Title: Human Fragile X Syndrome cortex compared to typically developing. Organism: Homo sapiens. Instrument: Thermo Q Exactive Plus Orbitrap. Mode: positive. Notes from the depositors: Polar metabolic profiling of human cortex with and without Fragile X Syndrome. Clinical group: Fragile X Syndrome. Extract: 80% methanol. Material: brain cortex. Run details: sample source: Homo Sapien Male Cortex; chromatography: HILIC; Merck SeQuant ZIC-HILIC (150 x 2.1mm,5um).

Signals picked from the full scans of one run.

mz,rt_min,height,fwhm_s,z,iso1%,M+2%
209.075,12.61,1.5e5,32,-,-,-
167.081,12.61,1.5e5,33,-,-,-
101.108,12.61,1.1e5,22,-,-,-
204.134,12.61,9.2e4,22,-,-,-
171.100,12.61,8.9e4,54,-,-,-
760.114,12.61,8.5e4,17,-,-,-
194.045,12.61,8.5e4,15,-,-,-
337.169,12.61,8.2e4,17,-,-,-
367.134,12.64,2.7e5,19,-,-,-
147.107,12.64,1.8e5,15,-,-,-
147.108,12.64,1.7e5,12,-,-,-
704.971,12.64,1.5e5,28,3,91,-
315.187,12.64,1.3e5,17,-,-,-
443.253,12.64,1.1e5,19,-,-,-
161.096,12.64,6.5e4,20,-,-,-
358.200,12.66,5.5e5,20,1,16,-
988.583,12.66,3.7e5,13,-,-,-
148.110,12.66,2.0e5,19,-,-,-
933.551,12.66,1.9e5,32,-,-,-
185.069,12.66,1.2e5,23,-,-,-
286.055,12.66,1.1e5,19,-,-,-
148.118,12.66,6.6e4,12,-,-,-
988.466,12.69,2.3e5,31,-,-,-
214.099,12.69,8.5e4,28,-,-,-
212.106,12.69,8.2e4,26,-,-,-
82.066,12.69,6.6e4,17,-,-,-
191.077,12.71,4.8e5,28,-,-,-
218.186,12.71,2.8e5,39,-,-,-
760.211,12.71,1.6e5,13,-,-,-
705.055,12.71,1.4e5,23,3,96,-
884.734,12.71,1.2e5,19,-,-,-
128.107,12.71,7.0e4,31,-,-,-
373.321,12.71,6.6e4,52,-,-,-
156.102,12.71,6.1e4,16,-,-,-
988.408,12.73,1.9e5,12,-,-,-
651.206,12.73,1.3e5,15,-,-,-
933.996,12.73,1.1e5,19,-,-,-
124.087,12.73,7.6e4,54,-,-,-
712.730,12.76,1.4e5,15,-,-,-
988.877,12.76,1.3e5,10,-,-,-
659.747,12.76,1.1e5,20,-,-,-
159.100,12.76,6.2e4,12,-,-,-
255.097,12.78,4.6e5,33,1,16,-
113.060,12.78,5.7e4,12,-,-,-
988.525,12.81,2.4e5,9,-,-,-
271.143,12.81,1.3e5,45,-,-,-
988.997,12.81,1.1e5,7,-,-,-
159.149,12.81,6.2e4,12,-,-,-
178.035,12.81,5.6e4,9,-,-,-
659.902,12.83,1.2e5,19,-,-,-
117.102,12.83,6.9e4,54,-,-,-
76.076,12.85,7.0e4,17,-,-,-
670.894,12.88,1.4e5,17,-,-,-
215.223,12.88,7.1e4,12,-,-,-
241.154,12.90,7.8e4,41,-,-,-
95.086,12.90,7.1e4,10,-,-,-
111.056,12.90,6.7e4,13,-,-,-
988.701,12.93,2.2e5,33,-,-,-
220.925,12.93,8.7e4,19,-,-,-
133.101,12.93,6.0e4,7,-,-,-
650.975,12.95,7.6e4,13,-,-,-
933.607,12.98,2.5e5,12,-,-,-
84.012,12.98,6.3e4,22,-,-,-
213.160,13.00,7.9e4,63,-,-,-
203.006,13.02,7.7e4,19,-,-,-
280.162,13.05,9.8e4,67,-,-,-
107.071,13.10,8.9e4,57,-,-,-
933.718,13.12,2.9e5,22,-,-,-
175.108,13.15,2.4e5,23,-,-,-
705.223,13.17,2.1e5,19,-,-,-
175.131,13.17,1.4e5,29,-,-,-
933.996,13.19,2.1e5,7,-,-,-
292.198,13.19,1.3e5,20,-,-,-
884.522,13.19,1.1e5,13,-,-,-
349.230,13.22,3.3e5,14,-,-,-
371.212,13.22,2.8e5,14,-,-,-
157.108,13.22,2.3e5,29,-,-,-
179.090,13.22,1.8e5,20,-,-,-
238.115,13.22,1.7e5,26,-,-,-
933.608,13.24,1.4e5,13,-,-,-
988.524,13.24,1.4e5,23,-,-,-
714.725,13.24,1.3e5,12,-,-,-
175.113,13.27,6.2e5,13,-,-,-
122.578,13.27,8.4e4,16,-,-,-
175.112,13.29,6.0e5,29,-,-,-
219.083,13.29,3.9e5,23,-,-,-
213.075,13.29,1.6e5,23,-,-,-
988.879,13.29,1.4e5,9,-,-,-
235.056,13.29,1.2e5,16,-,-,-
175.044,13.29,9.3e4,17,-,-,-
198.104,13.29,7.4e4,12,-,-,-
241.065,13.29,7.1e4,7,-,-,-
114.103,13.31,1.4e5,28,-,-,-
988.757,13.31,1.2e5,13,-,-,-
130.590,13.31,1.1e5,17,-,-,-
933.885,13.34,1.8e5,26,-,-,-
175.142,13.34,1.8e5,22,-,-,-
112.087,13.34,1.6e5,45,-,-,-
219.070,13.34,1.0e5,25,-,-,-
177.126,13.34,8.0e4,10,-,-,-
122.076,13.36,6.4e5,28,-,-,-
934.053,13.36,1.2e5,13,-,-,-
201.098,13.36,7.3e4,16,-,-,-
884.788,13.39,1.1e5,12,-,-,-
159.149,13.39,7.8e4,7,-,-,-
933.662,13.41,1.8e5,16,-,-,-
215.223,13.41,6.4e4,140,-,-,-
714.892,13.44,1.2e5,15,-,-,-
705.304,13.44,5.7e4,12,-,-,-
215.154,13.46,4.8e5,10,-,-,-
988.642,13.46,1.6e5,17,-,-,-
158.083,13.46,8.3e4,17,-,-,-
159.075,13.46,7.4e4,10,-,-,-
187.096,13.48,4.3e4,10,-,-,-
805.682,13.48,4.3e4,17,-,-,-
934.108,13.51,7.4e4,15,-,-,-
988.819,13.53,1.8e5,28,-,-,-
840.549,13.53,1.1e5,10,-,-,-
118.091,13.53,4.9e4,9,-,-,-
988.702,13.56,1.0e5,45,-,-,-
172.133,13.56,6.3e4,28,-,-,-
99.092,13.56,5.9e4,10,-,-,-
161.980,13.56,5.3e4,15,-,-,-
988.407,13.61,8.6e4,19,-,-,-
216.158,13.61,5.3e4,18,-,-,-
210.196,13.61,5.3e4,16,-,-,-
188.130,13.61,5.1e4,79,-,-,-
102.055,13.61,4.9e4,37,-,-,-
705.137,13.63,7.2e4,13,-,-,-
933.831,13.65,2.5e5,6,-,-,-
884.890,13.65,8.3e4,17,-,-,-
933.774,13.68,1.8e5,10,-,-,-
219.174,13.68,4.1e4,20,-,-,-
274.092,13.70,5.3e4,16,-,-,-
212.087,13.70,4.3e4,18,-,-,-
189.135,13.73,2.7e5,22,-,-,-
988.466,13.75,1.4e5,10,-,-,-
884.786,13.75,1.3e5,6,-,-,-
933.553,13.75,7.0e4,10,-,-,-
164.128,13.75,4.4e4,9,-,-,-
933.997,13.78,1.1e5,6,-,-,-
172.112,13.80,6.1e4,9,-,-,-
150.058,13.82,5.0e4,54,-,-,-
934.052,13.85,1.5e5,13,-,-,-
118.091,13.85,4.9e4,32,-,-,-
126.055,13.85,3.5e4,12,-,-,-
776.028,13.90,7.2e4,10,-,-,-
735.529,13.90,4.6e4,18,-,-,-
213.094,13.90,4.2e4,31,-,-,-
988.879,13.92,9.5e4,12,-,-,-
735.719,13.92,8.8e4,19,-,-,-
97.065,13.92,4.0e4,37,-,-,-
177.958,13.92,3.1e4,10,-,-,-
933.942,13.95,1.3e5,29,-,-,-
988.467,13.97,1.3e5,15,-,-,-
305.218,13.97,1.1e5,47,-,-,-
988.523,13.99,1.4e5,6,-,-,-
884.683,13.99,1.0e5,22,-,-,-
170.117,13.99,4.4e4,15,-,-,-
101.116,13.99,4.3e4,19,-,-,-
75.056,14.02,3.9e4,39,-,-,-
115.063,14.04,4.6e4,22,-,-,-
79.022,14.04,3.9e4,7,-,-,-
172.112,14.07,4.0e4,10,-,-,-
138.055,14.07,3.8e4,19,-,-,-
118.091,14.09,4.8e4,16,-,-,-
933.556,14.12,1.1e5,12,-,-,-
183.102,14.12,4.1e4,12,-,-,-
933.829,14.17,1.3e5,6,-,-,-
130.123,14.17,3.8e4,23,-,-,-
161.980,14.17,3.8e4,12,-,-,-
238.167,14.17,3.8e4,41,-,-,-
933.999,14.19,6.9e4,16,-,-,-
837.949,14.21,6.3e4,9,-,-,-
126.055,14.21,4.2e4,12,-,-,-
210.196,14.21,4.0e4,48,-,-,-
79.022,14.24,3.5e4,13,-,-,-
988.408,14.26,1.0e5,18,-,-,-
158.083,14.26,5.5e4,9,-,-,-
198.185,14.26,4.0e4,42,-,-,-
155.982,14.31,4.2e4,53,-,-,-
933.829,14.34,6.1e4,7,-,-,-
218.211,14.34,4.0e4,28,-,-,-
251.070,14.34,3.6e4,13,-,-,-
201.973,14.36,4.7e4,26,-,-,-
186.114,14.36,4.6e4,16,-,-,-
172.097,14.38,5.1e4,34,-,-,-
111.117,14.41,4.2e4,10,-,-,-
115.054,14.41,3.7e4,26,-,-,-
837.790,14.43,4.1e4,13,-,-,-
143.154,14.43,3.6e4,13,-,-,-
144.102,14.46,4.0e4,38,-,-,-
126.055,14.48,3.9e4,29,-,-,-
154.948,14.51,3.4e4,9,-,-,-
118.083,14.53,4.5e4,73,-,-,-
152.107,14.53,3.3e4,18,-,-,-
297.242,14.55,4.3e4,48,-,-,-
160.170,14.58,4.3e4,38,-,-,-
169.134,14.58,4.2e4,15,-,-,-
126.091,14.58,4.1e4,12,-,-,-
183.102,14.58,3.3e4,18,-,-,-
271.226,14.60,4.7e4,20,-,-,-
218.211,14.60,4.6e4,13,-,-,-
97.065,14.60,3.9e4,23,-,-,-
288.195,14.60,3.5e4,28,-,-,-
933.942,14.63,1.3e5,15,-,-,-
884.787,14.63,9.1e4,18,-,-,-
161.980,14.68,3.8e4,12,-,-,-
805.797,14.70,5.0e4,13,-,-,-
988.759,14.73,6.1e4,6,-,-,-
124.076,14.75,3.5e4,7,-,-,-
933.719,14.77,1.4e5,23,-,-,-
933.829,14.77,9.5e4,23,-,-,-
111.117,14.77,4.8e4,22,-,-,-
251.200,14.77,4.6e4,117,-,-,-
137.025,14.77,3.6e4,13,-,-,-
107.086,14.80,4.6e4,13,-,-,-
243.185,14.82,6.1e4,34,-,-,-
159.075,14.82,5.2e4,23,-,-,-
933.662,14.85,1.4e5,7,-,-,-
158.083,14.85,7.3e4,32,-,-,-
933.997,14.85,6.0e4,12,-,-,-
218.211,14.85,4.7e4,16,-,-,-
202.217,14.85,4.2e4,31,-,-,-
420.331,14.85,3.8e4,22,-,-,-
251.070,14.85,3.7e4,25,-,-,-
115.054,14.87,4.2e4,44,-,-,-
988.522,14.90,1.1e5,7,-,-,-
212.087,14.90,5.1e4,23,-,-,-
150.058,14.90,5.0e4,28,-,-,-
187.096,14.90,4.3e4,67,-,-,-
169.134,14.90,3.5e4,18,-,-,-
210.197,14.92,5.0e4,20,-,-,-
169.097,14.92,4.3e4,12,-,-,-
126.091,14.92,3.9e4,37,-,-,-
215.154,14.94,3.5e5,37,-,-,-
164.128,14.94,4.6e4,34,-,-,-
143.154,14.94,3.6e4,7,-,-,-
691.103,14.97,4.9e4,23,-,-,-
275.207,14.99,1.2e5,53,-,-,-
140.011,14.99,4.7e4,61,-,-,-
201.973,14.99,4.5e4,9,-,-,-
325.143,14.99,4.4e4,20,-,-,-
140.126,14.99,4.1e4,20,-,-,-
198.185,14.99,4.0e4,13,-,-,-
253.216,15.02,4.6e4,19,-,-,-
99.092,15.04,4.5e4,34,-,-,-
126.055,15.04,4.2e4,16,-,-,-
186.114,15.04,4.1e4,39,-,-,-
106.087,15.07,6.0e4,98,-,-,-
163.075,15.07,5.0e4,98,-,-,-
105.074,15.07,4.3e4,18,-,-,-
139.075,15.07,3.3e4,7,-,-,-
166.123,15.09,4.2e4,12,-,-,-
297.242,15.09,4.2e4,25,-,-,-
115.964,15.12,4.3e4,53,-,-,-
219.174,15.14,4.7e4,99,-,-,-
152.107,15.14,3.8e4,10,-,-,-
136.112,15.14,3.7e4,13,-,-,-
313.175,15.16,4.6e4,75,-,-,-
158.118,15.16,4.1e4,20,-,-,-
115.063,15.16,3.5e4,19,-,-,-
175.131,15.19,4.6e4,58,-,-,-
112.076,15.19,4.6e4,64,-,-,-
212.087,15.19,4.5e4,16,-,-,-
389.345,15.19,3.4e4,23,-,-,-
251.070,15.21,3.7e4,16,-,-,-
97.065,15.26,3.9e4,25,-,-,-
325.143,15.26,3.8e4,10,-,-,-
933.941,15.29,1.3e5,6,-,-,-
212.105,15.29,4.7e4,15,-,-,-
155.107,15.29,3.7e4,18,-,-,-
365.207,15.31,3.5e4,15,-,-,-
160.170,15.36,4.1e4,37,-,-,-
140.011,15.36,3.8e4,13,-,-,-
136.112,15.36,3.6e4,7,-,-,-
140.126,15.38,3.7e4,28,-,-,-
139.075,15.43,4.0e4,15,-,-,-
107.086,15.43,3.6e4,15,-,-,-
74.099,15.43,3.6e4,20,-,-,-
351.937,15.43,3.4e4,12,-,-,-
933.773,15.46,9.4e4,6,-,-,-
712.731,15.46,7.7e4,19,-,-,-
150.058,15.48,4.6e4,67,-,-,-
155.982,15.48,3.9e4,29,-,-,-
238.167,15.48,3.7e4,9,-,-,-
311.945,15.51,3.8e4,23,-,-,-
127.123,15.51,3.7e4,20,-,-,-
124.041,15.53,8.5e4,185,-,-,-
79.022,15.53,4.1e4,15,-,-,-
775.878,15.53,4.1e4,13,-,-,-
144.066,15.53,3.7e4,19,-,-,-
154.086,15.53,3.4e4,10,-,-,-
163.075,15.55,3.7e4,15,-,-,-
933.997,15.58,4.9e4,15,-,-,-
118.090,15.58,4.4e4,22,-,-,-
153.091,15.58,3.3e4,12,-,-,-
105.074,15.63,4.4e4,19,-,-,-
115.063,15.63,3.9e4,20,-,-,-
101.108,15.68,4.5e4,37,-,-,-
249.185,15.70,3.2e4,18,-,-,-
933.884,15.72,9.3e4,10,-,-,-
158.118,15.72,3.6e4,20,-,-,-
186.185,15.75,3.8e4,38,-,-,-
101.071,15.75,3.2e4,18,-,-,-
156.050,15.80,4.5e4,79,-,-,-
118.083,15.82,5.3e4,20,-,-,-
212.106,15.82,5.1e4,34,-,-,-
118.091,15.82,4.9e4,19,-,-,-
74.099,15.82,4.1e4,13,-,-,-
203.053,15.82,4.0e4,13,-,-,-
235.185,15.82,3.5e4,12,-,-,-
143.154,15.85,3.9e4,19,-,-,-
169.086,15.85,3.9e4,44,-,-,-
988.702,15.87,5.4e4,7,-,-,-
136.112,15.87,4.2e4,25,-,-,-
129.048,15.90,5.1e4,38,-,-,-
89.108,15.90,4.5e4,45,-,-,-
134.118,15.90,4.0e4,56,-,-,-
180.138,15.94,3.5e4,19,-,-,-
144.102,15.94,3.5e4,16,-,-,-
155.107,15.97,4.4e4,23,-,-,-
216.158,15.99,6.1e4,38,-,-,-
98.060,15.99,3.5e4,26,-,-,-
107.086,15.99,3.5e4,16,-,-,-
138.091,15.99,3.5e4,10,-,-,-
155.982,16.02,3.7e4,23,-,-,-
119.040,16.02,3.7e4,54,-,-,-
155.118,16.02,3.4e4,29,-,-,-
212.105,16.04,4.5e4,10,-,-,-
173.081,16.04,3.9e4,6,-,-,-
147.113,16.04,2.8e4,9,-,-,-
153.091,16.07,4.5e4,7,-,-,-
933.719,16.09,1.0e5,12,-,-,-
220.133,16.11,3.9e4,23,-,-,-
136.087,16.14,3.2e4,13,-,-,-
143.154,16.16,3.6e4,10,-,-,-
256.984,16.19,3.3e4,13,-,-,-
115.063,16.21,3.5e4,18,-,-,-
133.086,16.21,3.3e4,10,-,-,-
88.079,16.21,3.3e4,10,-,-,-
420.331,16.26,3.3e4,10,-,-,-
136.076,16.26,3.2e4,20,-,-,-
149.096,16.26,2.9e4,7,-,-,-
144.066,16.31,3.4e4,23,-,-,-
325.143,16.33,5.1e4,39,-,-,-
257.967,16.36,3.5e4,7,-,-,-
156.050,16.38,4.0e4,7,-,-,-
169.086,16.41,4.2e4,7,-,-,-
